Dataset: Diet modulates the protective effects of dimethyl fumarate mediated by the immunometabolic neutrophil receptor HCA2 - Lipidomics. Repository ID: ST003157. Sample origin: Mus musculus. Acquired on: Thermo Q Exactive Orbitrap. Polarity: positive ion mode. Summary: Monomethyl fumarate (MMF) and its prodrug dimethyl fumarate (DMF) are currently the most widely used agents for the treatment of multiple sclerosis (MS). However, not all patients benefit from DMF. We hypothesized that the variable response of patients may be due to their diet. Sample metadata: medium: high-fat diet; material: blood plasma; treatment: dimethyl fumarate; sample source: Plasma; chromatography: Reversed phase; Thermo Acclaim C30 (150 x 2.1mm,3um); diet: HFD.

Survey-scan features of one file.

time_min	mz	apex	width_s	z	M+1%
19.75	1676.395	3.3e6	15	-	-
19.75	865.662	1.8e6	11	1	52
19.75	1678.402	1.6e6	11	-	-
19.75	861.692	7.4e5	21	-	-
19.75	983.681	6.7e5	18	-	-
19.80	854.729	7.3e6	28	-	-
19.80	1702.409	7.0e6	14	1	129
19.80	1773.486	6.4e6	14	1	124
19.80	891.681	5.2e6	11	1	71
19.80	1723.470	4.6e6	14	1	113
19.80	1697.455	3.1e6	17	1	132
19.80	912.776	2.6e6	27	-	-
19.80	621.486	2.6e6	17	-	-
19.80	871.668	2.2e6	22	-	-
19.85	571.470	3.5e6	11	1	31
19.85	888.765	1.8e6	17	1	81
19.89	1001.754	9.6e6	11	1	71
19.89	917.696	7.8e6	11	1	66
19.89	913.722	2.8e6	14	1	59
19.89	914.779	2.4e6	14	1	83
19.89	887.708	2.1e6	19	1	50
19.89	1173.672	1.5e6	14	-	-
19.89	984.799	1.2e6	27	-	-
19.89	675.532	7.3e5	17	-	-
19.94	1906.504	3.1e6	17	1	115
19.94	940.795	1.8e6	27	-	-
19.94	1010.702	8.4e5	27	-	-
19.94	738.602	7.3e5	14	-	-
19.99	930.756	1.0e7	24	1	44
19.99	967.713	1.0e7	16	1	64
19.99	647.502	7.0e6	11	1	44
19.99	1854.466	6.3e6	11	1	126
19.99	832.736	5.9e6	16	1	73
19.99	988.807	5.8e6	14	1	70
19.99	1849.522	5.5e6	11	1	125
19.99	1019.727	4.1e6	16	1	70
19.99	987.812	3.5e6	16	-	-
19.99	870.842	3.2e6	28	1	78
19.99	1902.549	2.2e6	17	1	83
19.99	1155.703	2.0e6	17	1	65
19.99	780.707	1.0e6	19	-	-
19.99	960.683	8.6e5	22	-	-
20.03	806.722	2.5e6	22	1	63
20.03	837.695	1.5e6	11	-	-
20.08	1003.769	1.0e7	14	1	72
20.08	863.708	6.5e6	16	-	-
20.08	1075.913	4.0e6	19	1	75
20.08	561.486	2.4e6	14	-	-
20.08	1792.453	1.1e6	14	1	149
20.12	1001.825	5.1e6	11	-	-
20.12	889.725	4.8e6	11	-	-
20.12	1049.897	2.9e6	24	1	66
20.12	587.503	1.4e6	16	-	-
20.17	1852.538	9.0e6	11	1	99
20.17	943.713	8.6e6	10	1	57
20.17	1857.490	7.9e6	24	1	90
20.17	1883.506	7.4e6	22	1	64
20.17	964.807	7.4e6	11	1	54
20.17	1878.553	7.0e6	11	1	87
20.17	938.794	5.3e6	13	-	-
20.17	963.811	4.6e6	16	-	-
20.21	897.865	7.8e6	10	-	-
20.21	897.699	7.6e6	10	-	-
20.21	995.729	4.3e6	13	1	79
20.21	768.707	4.1e6	10	1	50
20.21	521.456	3.8e6	10	-	-
20.21	924.886	3.0e6	10	-	-
20.21	897.891	2.4e6	24	-	-
20.21	927.793	2.3e6	11	-	-
20.21	1131.703	1.7e6	13	-	-
20.21	986.704	1.1e6	11	-	-
20.25	960.799	4.5e6	16	1	86
20.25	1705.430	3.4e6	10	-	-
20.29	523.472	5.7e6	10	-	-
20.38	649.517	9.5e6	13	1	37
20.38	874.865	4.7e6	13	-	-
20.38	1855.565	4.2e6	21	-	-
20.38	837.733	3.4e6	13	-	-
20.42	1835.505	8.1e6	15	-	-
20.42	914.792	7.9e6	13	1	46
20.42	893.701	6.8e6	18	1	65
20.42	945.714	4.0e6	20	1	81
20.47	782.724	3.5e6	15	1	48
20.47	915.743	2.5e6	16	-	-
20.47	941.814	2.4e6	18	-	-
20.51	1005.787	6.0e6	8	-	-
20.51	980.773	5.9e6	21	-	-
20.51	808.739	4.8e6	10	1	43
20.51	1860.513	3.2e6	31	1	178
20.51	1722.466	2.2e6	21	-	-
20.51	537.487	1.7e6	13	-	-
20.51	654.552	1.1e6	13	-	-
20.56	891.741	6.4e6	13	-	-
20.56	1856.569	4.5e6	18	1	155
20.56	997.742	4.2e6	11	1	69
20.56	563.503	3.9e6	10	-	-
20.56	1772.485	3.3e6	13	1	133
20.56	1798.499	2.5e6	10	-	-
20.56	964.818	1.3e6	10	-	-
20.60	1077.928	7.6e6	18	1	76
